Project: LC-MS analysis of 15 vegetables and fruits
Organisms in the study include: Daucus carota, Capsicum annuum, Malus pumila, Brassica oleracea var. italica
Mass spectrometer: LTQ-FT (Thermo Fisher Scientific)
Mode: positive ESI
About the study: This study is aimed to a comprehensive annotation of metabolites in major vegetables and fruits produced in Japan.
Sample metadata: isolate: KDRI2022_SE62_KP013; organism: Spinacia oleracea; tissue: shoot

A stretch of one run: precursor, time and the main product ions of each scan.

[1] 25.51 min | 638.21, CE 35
185.14, 323
310.26, 226
326.23, 272
328.04, 363
359.14, 224
360.10, 305
361.26, 215
363.33, 348
367.31, 446
378.42, 363
396.86, 213
438.96, 596
450.40, 193
464.13, 274
465.17, 534
469.07, 472
469.83, 669
476.18, 632
488.61, 894
520.05, 387
545.49, 328
578.68, 274
585.86, 404
589.62, 343
619.65, 387
620.45, 999
621.59, 638
628.75, 529

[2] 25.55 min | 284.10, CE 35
151.94, 999

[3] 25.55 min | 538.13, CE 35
231.04, 55
305.97, 110
317.10, 49
334.00, 999
409.02, 762
492.27, 58
519.57, 21
520.23, 158

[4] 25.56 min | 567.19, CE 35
213.03, 28
283.98, 999
367.31, 72
419.16, 31
434.20, 55
549.31, 54
557.98, 41

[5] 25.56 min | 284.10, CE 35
151.92, 722
152.90, 999

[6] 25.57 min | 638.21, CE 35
197.97, 213
225.26, 177
282.04, 177
314.20, 250
327.37, 259
377.05, 999
416.04, 205
458.23, 346
474.32, 268
475.86, 204
488.42, 387
505.65, 847
512.43, 351
535.34, 167
537.99, 217
545.23, 189
545.86, 142
564.74, 581
569.80, 214
577.16, 310
583.94, 314
584.62, 241
593.05, 360
607.70, 342
612.41, 181
619.71, 898
620.50, 717
621.26, 262

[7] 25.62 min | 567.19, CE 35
213.08, 113
270.21, 48
282.42, 34
284.03, 999
292.01, 28
322.39, 27
355.42, 50
367.17, 312
398.99, 29
400.30, 29
405.24, 31
434.08, 49
443.39, 26
453.29, 43
463.02, 27
469.08, 29
484.37, 51
492.17, 90
493.75, 36
500.45, 56
533.58, 69
534.72, 71
538.12, 29
548.77, 41
549.41, 226
550.22, 38
553.75, 56
558.22, 99

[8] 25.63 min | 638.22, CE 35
213.06, 141
300.21, 267
302.30, 273
306.21, 198
363.14, 80
364.19, 124
376.92, 83
378.12, 268
380.35, 89
403.65, 82
431.14, 314
442.63, 128
459.22, 184
475.18, 244
476.33, 100
494.62, 90
506.30, 771
509.38, 233
524.36, 215
529.25, 92
532.71, 153
548.42, 292
557.11, 198
558.41, 348
585.25, 102
593.31, 290
620.09, 999
621.09, 672

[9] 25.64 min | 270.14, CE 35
115.98, 90
126.97, 207
154.90, 999
173.06, 23
251.97, 31
253.04, 41

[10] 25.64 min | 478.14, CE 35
152.90, 59
167.88, 57
176.93, 113
195.03, 535
203.04, 97
230.11, 44
246.07, 50
247.09, 67
248.11, 51
284.08, 208
286.14, 50
315.90, 999
330.17, 58
331.13, 48
339.02, 325
344.89, 43
357.01, 551
380.01, 169
397.23, 54
405.45, 54
407.42, 89
414.94, 45
418.71, 56
441.07, 77
459.77, 348
460.74, 116
463.97, 46
469.05, 94

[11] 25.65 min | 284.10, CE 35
146.96, 23
151.93, 817
152.90, 999
168.89, 32
170.02, 22
225.13, 28
243.19, 54
267.07, 74

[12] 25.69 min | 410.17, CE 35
221.13, 23
239.09, 52
246.06, 37
259.14, 74
263.97, 66
277.38, 39
278.04, 75
281.05, 320
296.11, 59
305.17, 25
306.03, 42
307.08, 276
335.01, 999
392.16, 245
393.12, 22
400.36, 38
401.25, 39
401.93, 27
403.57, 26

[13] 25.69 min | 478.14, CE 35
150.87, 54
153.02, 101
167.78, 68
176.92, 114
195.00, 775
198.06, 54
202.96, 47
248.03, 61
249.06, 62
250.16, 56
284.04, 332
316.02, 999
339.10, 355
357.06, 497
363.34, 60
376.08, 55
380.10, 138
411.77, 60
432.38, 85
434.18, 56
441.88, 62
444.01, 60
446.40, 68
449.12, 95
452.93, 66
459.69, 212
460.31, 185
469.70, 60

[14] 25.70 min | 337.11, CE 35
116.94, 32
140.90, 22
143.00, 92
161.00, 130
184.97, 21
190.07, 50
202.99, 190
214.93, 108
232.94, 475
245.01, 25
277.17, 22
283.09, 30
301.04, 64
319.05, 999
327.58, 25
331.65, 30

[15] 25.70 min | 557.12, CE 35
298.06, 573
352.13, 22
410.21, 58
427.07, 130
428.13, 999
482.21, 278
539.13, 115

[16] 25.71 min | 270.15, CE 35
115.93, 93
126.95, 232
154.88, 999
172.95, 22
251.97, 42
253.08, 37

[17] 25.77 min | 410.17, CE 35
238.93, 103
245.99, 41
247.95, 29
259.23, 133
260.16, 28
264.09, 35
277.86, 244
281.04, 243
296.03, 64
306.08, 50
307.09, 240
335.10, 999
338.34, 27
374.19, 27
377.23, 50
391.47, 42
392.14, 314
392.98, 26
398.32, 27
400.94, 50
401.70, 28

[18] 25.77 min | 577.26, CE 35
168.01, 32
194.04, 26
211.96, 30
223.89, 23
242.14, 24
259.41, 47
260.03, 288
277.91, 999
391.21, 24
392.06, 96
409.28, 49
409.94, 542
444.16, 32
445.23, 22
447.92, 21
487.64, 30
503.47, 20
512.27, 39
513.12, 26
545.39, 24
559.22, 71
560.21, 22
568.01, 23

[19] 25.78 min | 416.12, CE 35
149.91, 863
167.99, 999
300.06, 32
301.04, 34
397.31, 22
398.12, 28

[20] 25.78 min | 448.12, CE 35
129.98, 59
151.05, 106
168.09, 308
195.05, 101
199.04, 71
200.92, 52
229.05, 57
230.16, 111
234.06, 58
247.15, 129
249.33, 54
301.26, 66
310.22, 60
316.18, 77
326.21, 81
359.31, 112
361.13, 60
368.07, 81
382.01, 82
391.37, 87
406.03, 60
411.66, 103
413.23, 71
420.55, 86
430.12, 999
438.02, 144
438.96, 147
439.76, 315

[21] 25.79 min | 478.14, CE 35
153.00, 124
177.00, 282
179.03, 44
195.00, 965
249.41, 47
284.11, 236
313.22, 36
315.39, 204
316.06, 999
339.05, 346
345.03, 65
349.13, 48
355.28, 30
357.04, 444
380.07, 40
411.05, 66
418.95, 76
419.94, 33
429.23, 39
430.52, 31
442.37, 44
443.56, 35
452.97, 35
459.09, 138
460.10, 274
468.32, 43
468.97, 99
469.86, 44

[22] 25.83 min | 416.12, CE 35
149.94, 751
167.92, 999
300.03, 22
397.31, 25
398.20, 33

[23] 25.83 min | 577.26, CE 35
181.78, 25
223.63, 25
241.97, 35
259.94, 258
277.88, 999
294.93, 46
299.28, 26
311.78, 22
315.15, 40
353.88, 22
391.70, 55
400.62, 26
409.90, 488
444.11, 74
445.42, 56
447.91, 48
449.18, 34
473.12, 24
479.31, 29
486.45, 29
512.15, 93
513.04, 53
539.28, 65
558.29, 28
559.16, 111
560.11, 39
565.84, 54
567.85, 40

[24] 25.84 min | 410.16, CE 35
135.89, 32
161.82, 20
239.04, 67
259.01, 99
260.04, 32
277.53, 44
278.20, 52
281.02, 58
295.24, 31
295.96, 69
305.92, 42
307.05, 253
330.79, 22
334.41, 27
335.06, 999
364.57, 21
366.49, 36
372.04, 31
374.07, 62
386.92, 80
387.81, 51
392.25, 272
395.80, 37
400.96, 133

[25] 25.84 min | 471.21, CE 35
195.03, 66
199.09, 44
227.04, 171
241.06, 90
245.15, 51
259.08, 176
277.00, 36
296.17, 42
306.10, 43
324.15, 173
342.22, 177
356.22, 36
374.13, 999
375.26, 20
453.22, 117

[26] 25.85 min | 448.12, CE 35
135.98, 78
167.90, 74
187.08, 134
204.29, 169
229.13, 422
231.87, 78
245.27, 86
248.10, 131
285.84, 316
300.98, 125
309.09, 295
328.33, 71
373.01, 102
377.87, 72
387.33, 92
390.00, 87
397.25, 90
398.52, 130
399.77, 77
402.12, 152
405.26, 212
420.14, 81
421.65, 157
430.04, 999
431.35, 286
432.31, 86
436.38, 249
438.76, 414

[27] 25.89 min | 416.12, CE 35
149.97, 735
167.94, 999
397.22, 24
398.19, 26

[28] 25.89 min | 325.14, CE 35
117.98, 20
144.97, 999
163.07, 108
212.02, 22
268.12, 702
269.14, 173

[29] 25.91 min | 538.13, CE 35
227.04, 23
230.97, 58
305.96, 90
317.09, 37
333.98, 999
409.03, 767
520.10, 130

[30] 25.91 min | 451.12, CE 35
157.29, 217
165.64, 213
207.45, 208
244.00, 206
265.04, 339
273.04, 230
278.21, 263
287.01, 271
289.07, 305
291.04, 242
304.13, 583
305.20, 390
308.83, 208
322.01, 388
336.14, 540
341.66, 328
364.32, 242
378.45, 285
409.28, 280
413.03, 538
416.39, 528
417.74, 459
432.10, 611
433.09, 678
434.39, 999
439.02, 425
441.92, 670
444.43, 238

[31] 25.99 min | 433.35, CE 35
199.10, 999
396.31, 41
397.05, 21
415.12, 49

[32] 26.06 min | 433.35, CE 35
199.11, 999
389.23, 42
396.18, 29
396.96, 28
415.11, 24

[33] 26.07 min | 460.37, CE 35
152.18, 43
166.04, 21
199.17, 999
201.13, 21
227.14, 28
231.23, 26
232.18, 21
233.12, 70
240.05, 26
242.17, 46
246.11, 26
248.35, 20
266.20, 26
274.00, 21
294.16, 21
309.06, 21
343.71, 52
361.30, 28
384.90, 21
398.12, 22
400.12, 25
410.93, 25
414.39, 36
416.35, 21
429.81, 22
431.84, 71
442.21, 236
451.98, 104

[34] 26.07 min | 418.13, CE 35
133.99, 54
135.91, 20
151.92, 125
170.06, 239
312.18, 23
332.11, 284
338.13, 76
356.10, 400
374.15, 999
382.14, 21
400.18, 509

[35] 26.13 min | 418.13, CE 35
134.03, 55
135.97, 28
151.94, 146
169.97, 236
332.19, 299
338.14, 71
356.11, 463
374.12, 999
400.07, 596

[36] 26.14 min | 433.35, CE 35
199.12, 999
389.23, 32
396.46, 51
415.22, 30

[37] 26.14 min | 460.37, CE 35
165.91, 22
199.13, 999
212.14, 23
230.99, 46
233.03, 27
234.10, 57
246.27, 74
273.97, 32
298.19, 30
313.95, 27
327.25, 26
330.26, 30
345.21, 83
348.85, 22
376.52, 28
377.19, 22
389.84, 60
396.14, 50
407.38, 31
408.15, 43
414.65, 26
424.77, 51
428.76, 32
435.47, 32
442.02, 255
443.09, 83
444.86, 29
452.32, 83

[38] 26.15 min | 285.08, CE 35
152.91, 999

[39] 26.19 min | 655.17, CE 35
230.89, 22
241.05, 26
279.97, 22
355.16, 59
376.06, 221
409.14, 30
423.14, 24
432.96, 28
451.10, 282
505.15, 96
526.20, 999
562.18, 28
580.16, 497
637.10, 77

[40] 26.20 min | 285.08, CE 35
152.88, 999

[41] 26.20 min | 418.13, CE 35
133.88, 49
136.00, 21
151.93, 199
169.99, 198
312.10, 31
314.11, 21
332.21, 311
338.22, 64
356.21, 387
374.19, 999
400.12, 684

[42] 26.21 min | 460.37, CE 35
151.96, 117
165.72, 106
182.13, 72
199.23, 999
232.31, 299
233.18, 245
234.08, 92
246.23, 119
248.07, 78
307.47, 116
327.27, 70
336.98, 91
339.12, 91
345.19, 83
367.37, 148
373.06, 70
395.23, 98
396.59, 160
415.79, 163
422.74, 201
424.35, 139
427.71, 127
428.81, 98
434.16, 114
442.16, 422
443.36, 125
450.72, 71
451.42, 92

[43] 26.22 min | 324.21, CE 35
212.08, 33
268.09, 999

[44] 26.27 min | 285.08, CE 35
152.90, 999

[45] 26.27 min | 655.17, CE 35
231.10, 22
241.05, 36
279.99, 25
348.08, 25
355.18, 74
376.07, 253
409.09, 31
432.94, 31
451.10, 235
505.15, 92
526.08, 999
562.08, 39
580.23, 514
637.09, 74

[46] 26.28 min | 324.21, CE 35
212.00, 39
268.12, 999

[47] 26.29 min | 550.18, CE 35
170.01, 73
266.05, 43
279.19, 25
284.16, 29
302.19, 28
332.16, 80
338.25, 44
356.21, 149
374.23, 922
399.07, 60
400.13, 156
416.38, 52
417.26, 94
418.15, 999
421.15, 32
435.22, 52
464.18, 140
470.07, 101
488.23, 95
506.23, 521
514.24, 122
530.25, 25
532.17, 358
533.20, 24
535.25, 24
540.63, 26
541.32, 22

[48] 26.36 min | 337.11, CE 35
116.89, 26
140.97, 21
143.00, 89
159.06, 20
161.01, 157
170.96, 21
185.02, 31
203.00, 160
214.92, 133
226.96, 28
233.02, 183
244.99, 30
250.91, 27
283.10, 30
301.05, 75
319.09, 999

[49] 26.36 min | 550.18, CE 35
170.02, 97
284.18, 21
302.15, 21
332.17, 42
338.17, 29
356.10, 122
374.15, 765
399.09, 23
400.21, 197
418.19, 999
464.26, 151
470.14, 60
488.21, 116
506.21, 603
514.29, 80
522.77, 20
531.53, 39
532.26, 293
539.47, 30
540.31, 27

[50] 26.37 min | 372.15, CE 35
160.91, 28
209.07, 49
210.07, 83
319.19, 44
337.13, 999
354.09, 48
354.94, 156

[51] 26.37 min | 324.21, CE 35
212.02, 29
268.10, 999
